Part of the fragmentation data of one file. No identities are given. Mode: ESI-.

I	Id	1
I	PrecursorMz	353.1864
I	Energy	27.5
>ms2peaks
	59.012 (21)
	71.012 (5)
	73.028 (4)
	96.959 (2)
	98.060 (2)
	101.023 (4)
	111.008 (3)
	113.023 (4)
	161.044 (10)
	171.102 (13)
	191.055 (4)
	277.217 (14)
	295.227 (26)
	353.186 (100)
$$$$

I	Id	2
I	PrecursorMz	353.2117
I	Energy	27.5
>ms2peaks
	79.956 (1)
	96.959 (11)
	163.112 (87)
	164.115 (6)
	177.091 (65)
	178.095 (4)
	353.211 (100)
$$$$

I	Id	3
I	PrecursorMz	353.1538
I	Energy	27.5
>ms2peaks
	59.012 (10)
	97.065 (100)
	109.039 (11)
	111.055 (43)
	116.016 (19)
	123.055 (8)
	139.050 (16)
	154.020 (11)
	155.028 (34)
	167.028 (17)
	183.022 (15)
	203.119 (15)
	206.118 (9)
	211.090 (16)
	237.106 (11)
	309.164 (76)
	319.165 (8)
	353.154 (46)
$$$$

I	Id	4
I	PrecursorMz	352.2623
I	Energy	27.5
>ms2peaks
	59.013 (100)
	88.873 (23)
	111.008 (33)
	137.023 (24)
	161.044 (24)
	173.044 (31)
	180.223 (26)
	200.933 (28)
$$$$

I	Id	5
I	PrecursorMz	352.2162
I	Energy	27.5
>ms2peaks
	59.013 (5)
	61.987 (4)
	79.956 (11)
	93.033 (2)
	95.951 (6)
	96.959 (100)
	111.008 (1)
	135.044 (2)
	152.001 (3)
	173.044 (1)
	184.027 (1)
	191.054 (1)
	248.862 (1)
	308.191 (3)
	352.216 (100)
$$$$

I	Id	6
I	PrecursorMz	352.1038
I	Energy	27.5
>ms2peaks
	59.012 (6)
	71.013 (4)
	85.028 (4)
	113.023 (8)
	116.049 (4)
	131.037 (7)
	132.044 (12)
	144.044 (34)
	146.060 (73)
	158.060 (5)
	162.055 (6)
	170.060 (9)
	172.039 (29)
	186.054 (3)
	190.050 (100)
	191.055 (8)
	214.050 (5)
	232.061 (32)
$$$$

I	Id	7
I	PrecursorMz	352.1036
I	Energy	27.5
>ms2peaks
	59.013 (31)
	71.013 (12)
	73.028 (17)
	83.013 (4)
	101.023 (11)
	113.023 (5)
	121.028 (100)
	122.032 (4)
	132.044 (5)
	135.044 (5)
	146.024 (12)
	147.044 (5)
	148.039 (17)
	161.044 (4)
	163.039 (5)
	174.055 (5)
	292.082 (6)
	310.093 (5)
$$$$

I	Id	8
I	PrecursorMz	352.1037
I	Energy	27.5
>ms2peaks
	59.013 (28)
	71.013 (13)
	73.028 (17)
	83.013 (5)
	85.028 (16)
	101.023 (14)
	111.008 (4)
	113.023 (5)
	121.028 (100)
	129.018 (5)
	132.045 (5)
	135.044 (4)
	144.044 (5)
	146.024 (11)
	147.044 (5)
	148.039 (16)
	163.039 (7)
	292.082 (6)
$$$$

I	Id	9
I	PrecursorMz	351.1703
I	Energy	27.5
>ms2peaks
	59.012 (58)
	95.083 (6)
	108.956 (6)
	171.102 (17)
	275.202 (14)
	293.211 (15)
	351.170 (100)
$$$$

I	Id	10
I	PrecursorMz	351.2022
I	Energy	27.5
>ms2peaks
	59.012 (100)
	96.959 (1)
	291.182 (3)
	317.151 (1)
	334.240 (1)
$$$$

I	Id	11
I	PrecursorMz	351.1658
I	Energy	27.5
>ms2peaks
	59.012 (100)
	60.016 (1)
	85.028 (1)
	121.029 (1)
	202.132 (1)
	321.154 (2)
	351.163 (6)
$$$$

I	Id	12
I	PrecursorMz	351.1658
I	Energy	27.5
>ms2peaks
	59.012 (100)
	60.016 (1)
	71.013 (2)
	71.069 (1)
	78.958 (1)
	80.964 (1)
	85.028 (2)
	89.023 (2)
	101.024 (1)
	109.858 (1)
	111.008 (2)
	261.098 (2)
$$$$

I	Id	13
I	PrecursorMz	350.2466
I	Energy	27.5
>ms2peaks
	59.013 (100)
	65.086 (13)
	231.102 (23)
	328.986 (14)
$$$$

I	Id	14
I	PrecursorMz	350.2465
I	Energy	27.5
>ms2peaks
	59.012 (100)
	71.012 (16)
	72.967 (9)
	83.100 (11)
	165.127 (22)
	168.078 (11)
	185.117 (10)
	192.958 (13)
	231.102 (25)
	279.233 (89)
	307.227 (40)
	333.206 (58)
$$$$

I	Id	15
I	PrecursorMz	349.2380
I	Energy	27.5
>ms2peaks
	59.012 (11)
	71.013 (18)
	72.992 (2)
	73.028 (8)
	75.007 (100)
	87.007 (3)
	89.023 (3)
	139.075 (3)
	261.221 (2)
	273.223 (3)
	277.218 (16)
	289.218 (4)
	291.233 (6)
	303.231 (8)
	319.227 (33)
	320.231 (3)
	331.227 (18)
	349.238 (19)
$$$$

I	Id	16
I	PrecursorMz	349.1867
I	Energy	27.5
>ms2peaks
	59.013 (28)
	71.013 (16)
	84.044 (16)
	85.028 (3)
	87.007 (2)
	89.023 (11)
	101.023 (10)
	113.023 (5)
	119.034 (5)
	128.034 (51)
	141.127 (21)
	169.123 (4)
	183.138 (2)
	187.133 (44)
	220.134 (4)
	278.176 (2)
	322.166 (3)
	349.182 (100)
$$$$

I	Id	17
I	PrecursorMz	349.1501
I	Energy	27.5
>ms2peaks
	55.018 (4)
	57.033 (19)
	59.012 (3)
	71.012 (7)
	73.028 (3)
	83.012 (10)
	84.020 (3)
	85.028 (100)
	101.023 (5)
	111.008 (34)
	129.018 (45)
	143.107 (14)
	161.045 (2)
	187.024 (2)
	205.035 (27)
	223.046 (4)
	267.159 (2)
	349.151 (3)
$$$$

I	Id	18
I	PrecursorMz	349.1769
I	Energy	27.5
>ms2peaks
	59.012 (17)
	71.013 (10)
	82.028 (2)
	84.044 (16)
	85.028 (3)
	89.023 (8)
	101.023 (8)
	113.023 (4)
	119.034 (3)
	128.034 (57)
	141.128 (14)
	169.123 (3)
	187.133 (30)
	193.123 (2)
	220.133 (4)
	278.176 (2)
	322.165 (4)
	349.181 (100)
$$$$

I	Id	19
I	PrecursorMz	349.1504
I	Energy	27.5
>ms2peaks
	55.018 (4)
	57.033 (14)
	59.012 (7)
	71.013 (8)
	73.028 (2)
	75.007 (1)
	83.013 (8)
	84.020 (1)
	85.028 (100)
	86.031 (2)
	101.023 (5)
	111.008 (31)
	129.018 (38)
	143.107 (14)
	161.045 (3)
	187.024 (2)
	205.035 (23)
	223.046 (5)
$$$$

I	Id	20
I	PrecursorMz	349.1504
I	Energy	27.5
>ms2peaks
	59.013 (100)
	101.024 (1)
$$$$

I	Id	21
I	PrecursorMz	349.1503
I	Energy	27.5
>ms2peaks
	59.013 (100)
	69.033 (4)
	71.013 (22)
	72.992 (3)
	85.028 (6)
	87.008 (4)
	89.023 (9)
	97.028 (5)
	101.023 (11)
	107.049 (9)
	113.023 (5)
	119.034 (5)
	125.023 (3)
	125.059 (3)
	131.034 (4)
	151.039 (5)
	169.050 (14)
	187.060 (14)
$$$$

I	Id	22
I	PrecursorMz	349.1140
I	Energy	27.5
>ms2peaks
	59.012 (100)
	69.033 (4)
	71.012 (25)
	72.992 (4)
	75.007 (4)
	85.028 (6)
	87.008 (3)
	89.023 (12)
	97.028 (5)
	101.023 (10)
	107.049 (12)
	113.023 (8)
	119.034 (5)
	125.060 (4)
	151.039 (6)
	169.050 (16)
	187.060 (15)
	349.114 (66)
$$$$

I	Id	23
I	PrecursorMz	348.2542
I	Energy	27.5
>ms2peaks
	88.039 (100)
	89.042 (2)
	348.254 (36)
$$$$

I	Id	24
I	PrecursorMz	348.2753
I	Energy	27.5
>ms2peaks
	59.012 (100)
	61.987 (8)
	71.012 (6)
	85.027 (5)
	87.008 (4)
	184.976 (5)
	331.130 (12)
$$$$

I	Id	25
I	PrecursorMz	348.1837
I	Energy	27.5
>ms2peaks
	59.013 (17)
	71.049 (4)
	111.080 (8)
	125.096 (5)
	165.128 (14)
	175.111 (4)
	179.103 (6)
	221.118 (4)
	239.128 (4)
	261.222 (4)
	277.217 (100)
	287.202 (8)
	305.212 (64)
	310.210 (8)
	320.230 (5)
	330.215 (14)
	331.191 (32)
	348.185 (5)
$$$$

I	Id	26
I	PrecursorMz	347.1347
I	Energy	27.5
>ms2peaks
	55.018 (3)
	57.033 (19)
	59.012 (3)
	67.018 (2)
	71.013 (5)
	72.992 (2)
	73.028 (2)
	83.013 (10)
	84.021 (2)
	85.028 (100)
	86.032 (2)
	101.023 (6)
	111.008 (28)
	129.018 (44)
	141.091 (11)
	161.044 (3)
	205.035 (24)
	223.045 (5)
$$$$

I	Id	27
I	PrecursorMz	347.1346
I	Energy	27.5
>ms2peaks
	55.018 (4)
	57.033 (17)
	59.013 (4)
	71.012 (6)
	72.992 (2)
	73.028 (3)
	83.013 (10)
	84.020 (2)
	85.028 (100)
	86.032 (2)
	101.023 (5)
	111.008 (31)
	129.018 (44)
	141.091 (11)
	205.035 (23)
	206.038 (2)
	223.045 (5)
	347.137 (2)
$$$$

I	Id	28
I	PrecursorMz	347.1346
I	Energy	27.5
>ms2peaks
	55.018 (3)
	57.033 (19)
	61.987 (20)
	71.013 (6)
	83.013 (8)
	85.028 (100)
	101.023 (4)
	111.008 (28)
	129.018 (39)
	134.096 (11)
	141.091 (7)
	161.045 (3)
	190.123 (14)
	205.035 (23)
	223.045 (6)
	237.169 (3)
	261.196 (5)
	303.219 (3)
$$$$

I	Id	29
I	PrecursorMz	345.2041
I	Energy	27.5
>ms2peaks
	81.033 (1)
	93.033 (14)
	107.049 (10)
	121.064 (2)
	147.080 (3)
	161.096 (3)
	163.112 (2)
	203.105 (2)
	215.104 (2)
	227.180 (5)
	231.100 (9)
	245.191 (10)
	261.110 (2)
	283.131 (3)
	295.167 (3)
	313.178 (100)
	314.182 (8)
	345.204 (64)
$$$$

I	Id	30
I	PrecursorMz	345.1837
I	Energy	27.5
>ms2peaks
	59.013 (87)
	69.058 (18)
	78.958 (27)
	123.044 (30)
	254.247 (19)
	289.807 (18)
	291.196 (43)
	309.174 (31)
	309.207 (100)
$$$$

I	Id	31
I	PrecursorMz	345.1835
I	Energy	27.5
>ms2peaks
	59.012 (60)
	79.965 (21)
	118.120 (23)
	231.102 (44)
	291.197 (100)
	309.207 (81)
$$$$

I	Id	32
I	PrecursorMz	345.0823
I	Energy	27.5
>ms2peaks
	59.012 (2)
	69.033 (2)
	83.012 (2)
	111.008 (2)
	121.028 (2)
	137.023 (5)
	139.002 (2)
	141.018 (3)
	153.018 (4)
	165.019 (7)
	165.990 (3)
	166.997 (2)
	181.013 (8)
	182.021 (100)
	183.029 (91)
	184.032 (4)
	195.029 (2)
	345.082 (70)
$$$$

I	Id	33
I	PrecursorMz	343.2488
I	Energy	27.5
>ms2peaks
	59.012 (1)
	97.065 (1)
	99.080 (1)
	121.101 (13)
	125.096 (1)
	127.112 (2)
	137.096 (2)
	139.112 (1)
	153.091 (1)
	165.091 (1)
	171.102 (68)
	172.105 (3)
	211.134 (1)
	223.048 (1)
	225.147 (1)
	231.099 (1)
	293.215 (1)
	343.249 (100)
$$$$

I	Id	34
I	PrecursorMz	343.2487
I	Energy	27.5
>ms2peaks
	99.080 (4)
	113.096 (1)
	121.101 (7)
	125.096 (2)
	127.112 (2)
	137.096 (2)
	139.112 (1)
	165.127 (1)
	171.102 (46)
	172.105 (2)
	193.123 (6)
	211.133 (1)
	225.149 (8)
	243.160 (3)
	293.212 (3)
	311.223 (1)
	325.240 (1)
	343.249 (100)
$$$$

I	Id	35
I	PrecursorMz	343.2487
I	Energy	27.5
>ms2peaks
	59.012 (2)
	69.033 (1)
	83.049 (1)
	97.065 (1)
	99.080 (6)
	121.101 (5)
	125.096 (1)
	127.112 (1)
	137.096 (1)
	139.112 (2)
	171.102 (30)
	172.105 (2)
	193.123 (11)
	211.133 (3)
	225.149 (16)
	243.160 (6)
	293.213 (3)
	343.249 (100)
$$$$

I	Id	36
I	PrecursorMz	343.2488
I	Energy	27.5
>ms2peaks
	59.013 (4)
	61.987 (1)
	69.033 (3)
	69.959 (3)
	71.012 (2)
	83.049 (2)
	99.080 (12)
	125.096 (3)
	151.112 (1)
	171.102 (7)
	175.112 (2)
	193.122 (18)
	211.133 (5)
	225.149 (26)
	226.152 (1)
	243.160 (9)
	311.223 (2)
	343.249 (100)
$$$$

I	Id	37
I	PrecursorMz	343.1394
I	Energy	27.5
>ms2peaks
	59.012 (100)
	60.016 (1)
	71.013 (5)
	73.028 (2)
	85.028 (1)
	89.023 (6)
	96.959 (2)
	101.023 (2)
	113.024 (2)
	119.034 (2)
$$$$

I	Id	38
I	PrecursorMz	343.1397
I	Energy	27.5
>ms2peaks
	59.013 (100)
	71.013 (6)
	71.063 (2)
	89.023 (6)
	96.959 (1)
	101.023 (1)
	113.023 (3)
	119.034 (2)
	120.071 (1)
	121.029 (2)
	149.024 (5)
	164.047 (1)
	179.056 (1)
	313.108 (3)
$$$$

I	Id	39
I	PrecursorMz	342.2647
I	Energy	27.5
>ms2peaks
	57.033 (3)
	59.012 (16)
	60.992 (4)
	71.012 (9)
	74.023 (100)
	89.023 (8)
	96.958 (3)
	104.034 (24)
	237.222 (16)
	266.248 (9)
	268.264 (5)
	280.265 (27)
	281.268 (4)
	294.243 (19)
	312.255 (52)
	313.035 (8)
	313.258 (4)
	342.265 (85)
$$$$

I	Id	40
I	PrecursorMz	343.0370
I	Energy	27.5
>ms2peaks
	59.013 (83)
	69.985 (7)
	157.035 (5)
	159.014 (7)
	201.025 (100)
	202.027 (8)
	343.038 (2)
$$$$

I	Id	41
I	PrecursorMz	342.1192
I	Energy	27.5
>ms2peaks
	59.012 (15)
	68.013 (3)
	71.013 (2)
	101.023 (1)
	123.032 (8)
	134.046 (1)
	138.055 (100)
	139.058 (4)
	167.058 (1)
	180.066 (4)
	300.110 (3)
	342.119 (9)
$$$$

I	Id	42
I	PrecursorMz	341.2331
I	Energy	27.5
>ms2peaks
	59.012 (3)
	69.033 (2)
	84.020 (18)
	89.023 (2)
	97.028 (6)
	97.065 (9)
	99.044 (4)
	119.086 (2)
	125.096 (2)
	127.112 (2)
	137.096 (2)
	171.102 (50)
	193.123 (14)
	211.134 (2)
	225.149 (16)
	243.160 (7)
	291.196 (2)
	341.233 (100)
$$$$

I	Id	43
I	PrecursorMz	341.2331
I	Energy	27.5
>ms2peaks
	59.012 (20)
	71.013 (16)
	84.020 (20)
	89.023 (18)
	97.028 (12)
	99.044 (5)
	101.023 (5)
	113.023 (5)
	119.034 (6)
	119.086 (3)
	135.080 (2)
	137.096 (2)
	143.034 (2)
	171.102 (64)
	172.106 (3)
	179.055 (7)
	291.197 (8)
	341.233 (100)
$$$$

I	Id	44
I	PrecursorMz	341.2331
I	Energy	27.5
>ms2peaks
	59.012 (17)
	69.033 (3)
	71.012 (9)
	84.020 (14)
	89.023 (12)
	97.028 (5)
	97.065 (7)
	99.044 (3)
	101.023 (5)
	113.023 (4)
	119.034 (6)
	171.102 (38)
	179.056 (4)
	193.123 (11)
	211.133 (3)
	225.149 (16)
	243.160 (6)
	341.233 (100)
$$$$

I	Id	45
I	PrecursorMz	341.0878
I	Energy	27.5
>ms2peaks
	59.012 (13)
	70.007 (2)
	71.013 (10)
	85.028 (2)
	87.007 (1)
	89.023 (8)
	101.023 (5)
	107.049 (1)
	113.023 (3)
	119.034 (3)
	134.036 (3)
	135.044 (100)
	136.048 (4)
	143.034 (1)
	179.034 (72)
	180.037 (3)
$$$$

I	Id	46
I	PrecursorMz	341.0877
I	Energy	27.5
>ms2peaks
	57.033 (7)
	59.013 (11)
	71.012 (10)
	75.007 (3)
	85.028 (42)
	89.023 (7)
	101.023 (6)
	111.008 (17)
	129.018 (18)
	135.044 (78)
	137.023 (3)
	177.039 (3)
	179.034 (100)
	180.037 (3)
	195.051 (9)
	205.035 (16)
	223.045 (43)
	341.084 (13)
$$$$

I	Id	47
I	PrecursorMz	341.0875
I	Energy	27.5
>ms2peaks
	59.013 (12)
	71.013 (11)
	85.028 (17)
	89.023 (11)
	101.023 (5)
	111.008 (5)
	113.023 (3)
	119.034 (3)
	129.018 (6)
	135.044 (96)
	136.048 (4)
	177.040 (3)
	179.034 (100)
	180.038 (3)
	195.050 (5)
	205.035 (5)
	223.045 (14)
	341.083 (11)
$$$$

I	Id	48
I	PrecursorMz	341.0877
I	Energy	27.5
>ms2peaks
	59.012 (20)
	71.013 (18)
	85.028 (3)
	87.007 (2)
	89.023 (23)
	101.023 (9)
	113.023 (7)
	119.034 (8)
	134.036 (3)
	135.044 (94)
	136.047 (4)
	143.034 (3)
	161.045 (4)
	179.034 (100)
	179.055 (8)
	180.038 (5)
	195.050 (2)
	341.086 (7)
$$$$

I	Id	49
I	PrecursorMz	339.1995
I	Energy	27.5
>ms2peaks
	59.012 (10)
	71.012 (5)
	155.089 (9)
	163.112 (11)
	181.123 (2)
	183.011 (4)
	195.084 (5)
	196.092 (3)
	199.079 (10)
	201.094 (5)
	212.100 (2)
	221.118 (3)
	291.197 (31)
	293.212 (7)
	305.212 (4)
	324.176 (66)
	325.178 (5)
	339.199 (100)
$$$$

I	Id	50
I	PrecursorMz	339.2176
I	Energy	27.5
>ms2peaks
	57.033 (10)
	59.013 (40)
	71.013 (16)
	97.065 (17)
	149.060 (21)
	151.112 (10)
	163.112 (28)
	165.127 (21)
	181.122 (18)
	183.011 (17)
	188.084 (12)
	191.107 (11)
	209.118 (57)
	239.128 (15)
	245.191 (13)
	289.180 (20)
	307.190 (27)
	339.217 (100)
$$$$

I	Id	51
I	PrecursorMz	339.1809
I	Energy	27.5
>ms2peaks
	59.012 (3)
	72.992 (4)
	97.065 (6)
	125.060 (21)
	125.095 (1)
	143.070 (73)
	144.073 (2)
	151.112 (14)
	169.122 (100)
	170.126 (5)
	179.090 (1)
	183.011 (4)
	209.900 (1)
	213.113 (96)
	214.116 (7)
	245.190 (2)
	339.184 (10)
$$$$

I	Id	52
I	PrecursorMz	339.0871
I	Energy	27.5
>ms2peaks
	59.012 (49)
	61.987 (8)
	71.012 (9)
	101.023 (10)
	121.028 (81)
	147.044 (100)
	163.112 (7)
	183.011 (8)
	193.101 (53)
	207.117 (12)
	221.097 (9)
	223.075 (8)
	251.071 (22)
	251.106 (33)
	279.108 (7)
	295.097 (100)
	296.101 (12)
	339.087 (98)
$$$$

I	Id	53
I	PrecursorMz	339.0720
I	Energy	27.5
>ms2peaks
	55.018 (3)
	57.033 (11)
	58.028 (3)
	59.013 (20)
	71.013 (6)
	83.012 (2)
	84.020 (4)
	85.028 (100)
	94.126 (3)
	101.023 (5)
	113.023 (2)
	129.018 (7)
	147.029 (9)
	147.044 (5)
	191.019 (24)
	209.030 (3)
$$$$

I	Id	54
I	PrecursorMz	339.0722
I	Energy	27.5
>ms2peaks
	57.033 (8)
	59.012 (17)
	71.013 (36)
	85.028 (44)
	115.003 (8)
	121.028 (8)
	129.018 (5)
	135.044 (4)
	147.029 (6)
	147.044 (5)
	149.023 (62)
	164.047 (42)
	191.019 (8)
	208.037 (5)
	223.061 (100)
	224.064 (5)
	309.078 (11)
	324.100 (10)
$$$$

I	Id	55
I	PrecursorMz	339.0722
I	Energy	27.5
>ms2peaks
	59.012 (14)
	71.013 (41)
	85.028 (41)
	89.023 (4)
	115.003 (12)
	121.028 (12)
	133.013 (10)
	133.028 (7)
	147.029 (5)
	147.044 (6)
	149.023 (67)
	159.044 (4)
	164.047 (48)
	179.070 (5)
	191.019 (7)
	208.037 (7)
	223.061 (100)
	224.064 (7)
$$$$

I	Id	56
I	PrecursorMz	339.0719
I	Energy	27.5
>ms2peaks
	59.013 (2)
	65.038 (1)
	91.018 (52)
	92.021 (2)
	108.020 (1)
	109.028 (15)
	121.029 (2)
	133.029 (1)
	135.008 (100)
	136.011 (3)
	137.023 (3)
	149.023 (1)
	153.018 (64)
	154.022 (2)
	161.024 (2)
	177.018 (1)
	189.018 (1)
	339.072 (28)
$$$$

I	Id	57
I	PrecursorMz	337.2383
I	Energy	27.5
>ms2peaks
	59.013 (100)
	69.917 (1)
	69.921 (2)
	277.217 (6)
	295.228 (36)
	296.232 (3)
	337.239 (12)
$$$$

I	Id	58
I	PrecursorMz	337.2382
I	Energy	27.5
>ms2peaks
	59.012 (8)
	59.991 (1)
	71.012 (1)
	78.958 (2)
	125.095 (1)
	127.112 (1)
	165.128 (1)
	171.102 (18)
	172.105 (1)
	251.165 (9)
	252.165 (1)
	279.233 (2)
	301.816 (1)
	319.227 (6)
	320.231 (1)
	337.238 (100)
$$$$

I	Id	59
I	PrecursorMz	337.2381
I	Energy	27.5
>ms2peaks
	59.012 (100)
	277.217 (7)
	295.228 (37)
	296.231 (3)
	337.238 (8)
$$$$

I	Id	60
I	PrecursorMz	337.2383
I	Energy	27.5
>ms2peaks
	59.012 (100)
	60.016 (1)
	71.012 (1)
	110.908 (1)
	277.217 (7)
	295.228 (33)
	296.231 (3)
	337.238 (10)
$$$$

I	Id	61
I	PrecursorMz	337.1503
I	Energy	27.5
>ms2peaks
	59.012 (100)
	85.028 (3)
	111.008 (1)
	129.018 (1)
	191.019 (1)
$$$$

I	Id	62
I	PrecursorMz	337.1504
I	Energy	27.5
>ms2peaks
	57.033 (2)
	59.012 (100)
	63.933 (1)
	74.023 (1)
	75.062 (1)
	85.028 (12)
	93.033 (2)
	119.049 (5)
	128.034 (3)
	129.019 (1)
	163.039 (8)
	173.045 (5)
	181.060 (1)
	191.020 (7)
	191.055 (5)
	200.011 (1)
$$$$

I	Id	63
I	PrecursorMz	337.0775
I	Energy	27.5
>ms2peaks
	59.012 (7)
	71.013 (4)
	85.028 (12)
	87.007 (7)
	99.008 (4)
	111.008 (4)
	111.019 (5)
	113.023 (6)
	113.995 (14)
	115.003 (13)
	119.049 (2)
	127.003 (3)
	129.018 (4)
	137.023 (2)
	157.013 (3)
	174.016 (14)
	277.056 (16)
	337.077 (100)
$$$$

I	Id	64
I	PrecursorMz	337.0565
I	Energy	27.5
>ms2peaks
	57.033 (12)
	59.013 (14)
	71.012 (6)
	85.028 (100)
	86.032 (3)
	93.034 (5)
	101.023 (2)
	111.008 (5)
	117.033 (7)
	119.049 (12)
	128.034 (4)
	129.018 (11)
	145.029 (17)
	147.029 (12)
	163.039 (11)
	173.045 (16)
	191.019 (50)
	272.088 (4)
$$$$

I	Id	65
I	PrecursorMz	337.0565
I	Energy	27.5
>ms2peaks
	57.033 (21)
	59.012 (22)
	71.012 (4)
	83.013 (10)
	85.028 (100)
	93.033 (3)
	101.023 (3)
	115.076 (11)
	117.033 (5)
	119.049 (25)
	129.018 (63)
	145.029 (32)
	147.029 (36)
	154.997 (4)
	163.039 (18)
	173.008 (52)
	203.071 (6)
	231.065 (7)
$$$$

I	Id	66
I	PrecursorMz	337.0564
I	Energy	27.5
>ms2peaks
	55.018 (3)
	57.033 (10)
	59.012 (12)
	71.013 (9)
	72.992 (5)
	83.013 (2)
	84.020 (2)
	85.028 (100)
	117.033 (7)
	119.049 (13)
	129.018 (5)
	145.028 (40)
	147.029 (45)
	148.032 (1)
	163.039 (12)
	173.008 (1)
	191.019 (2)
	293.067 (7)
$$$$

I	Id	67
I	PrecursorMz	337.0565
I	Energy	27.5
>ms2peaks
	55.018 (2)
	57.033 (12)
	59.012 (13)
	71.012 (3)
	83.013 (2)
	84.020 (4)
	85.028 (100)
	111.007 (5)
	117.034 (8)
	119.049 (5)
	120.116 (2)
	129.018 (4)
	145.029 (27)
	147.029 (25)
	163.039 (4)
	190.123 (3)
	191.019 (86)
	192.023 (2)
$$$$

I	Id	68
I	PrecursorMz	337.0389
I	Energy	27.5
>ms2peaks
	59.012 (2)
	79.956 (3)
	93.033 (4)
	106.041 (5)
	107.049 (11)
	108.021 (2)
	133.028 (100)
	134.032 (4)
	209.060 (2)
	211.076 (18)
	213.092 (18)
	239.071 (79)
	240.074 (5)
	257.082 (84)
	258.086 (8)
	319.028 (45)
	320.031 (4)
	337.039 (53)
$$$$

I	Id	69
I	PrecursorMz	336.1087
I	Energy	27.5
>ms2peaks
	59.013 (100)
	67.018 (1)
	68.013 (4)
	71.013 (8)
	73.028 (2)
	85.028 (6)
	97.028 (1)
	99.008 (1)
	101.023 (4)
	110.024 (1)
	113.024 (3)
	119.049 (1)
	131.037 (2)
	135.045 (2)
	147.044 (17)
	158.060 (2)
	161.045 (9)
	203.056 (2)
$$$$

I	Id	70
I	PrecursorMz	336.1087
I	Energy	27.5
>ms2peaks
	59.012 (100)
	60.016 (1)
	67.018 (1)
	71.012 (1)
	71.018 (1)
	85.028 (4)
	97.029 (2)
	101.023 (1)
	119.049 (1)
	147.044 (24)
	158.060 (3)
	161.045 (2)
	161.060 (1)
	186.057 (1)
	189.055 (1)
$$$$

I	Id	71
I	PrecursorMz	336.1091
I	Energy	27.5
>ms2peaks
	59.013 (100)
	60.016 (1)
	68.013 (3)
	69.034 (1)
	71.013 (9)
	73.028 (2)
	85.028 (6)
	97.029 (2)
	101.023 (5)
	110.024 (1)
	113.024 (3)
	119.049 (2)
	131.037 (2)
	135.045 (1)
	147.044 (18)
	158.060 (1)
	161.045 (7)
	189.056 (2)
$$$$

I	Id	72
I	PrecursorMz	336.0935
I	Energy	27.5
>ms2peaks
	57.033 (5)
	59.012 (100)
	61.987 (45)
	68.013 (4)
	69.933 (4)
	71.012 (10)
	73.028 (3)
	85.028 (43)
	101.023 (5)
	113.023 (3)
	119.049 (9)
	129.018 (4)
	145.028 (12)
	147.044 (16)
	161.044 (6)
	163.039 (5)
	191.019 (18)
	231.065 (4)
$$$$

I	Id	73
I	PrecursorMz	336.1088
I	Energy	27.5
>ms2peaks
	59.012 (100)
	60.016 (1)
	68.013 (3)
	71.013 (8)
	73.028 (2)
	85.028 (5)
	97.028 (1)
	101.023 (4)
	110.024 (1)
	113.023 (3)
	119.049 (1)
	131.036 (1)
	135.044 (2)
	147.044 (19)
	158.060 (2)
	161.045 (9)
	189.055 (1)
	203.055 (1)
$$$$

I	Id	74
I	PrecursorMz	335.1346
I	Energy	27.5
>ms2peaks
	55.018 (4)
	57.033 (20)
	59.012 (3)
	71.013 (8)
	72.992 (2)
	73.028 (2)
	83.013 (12)
	84.020 (3)
	85.028 (100)
	101.023 (6)
	111.008 (31)
	129.018 (42)
	129.091 (15)
	161.045 (2)
	187.024 (1)
	205.035 (20)
	223.046 (3)
	335.136 (2)
$$$$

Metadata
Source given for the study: Passiflora edulis
Acquired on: Q Exactive
Project: Reference metabolome of Passiflora edulis, several tissues, redundant spectra removed
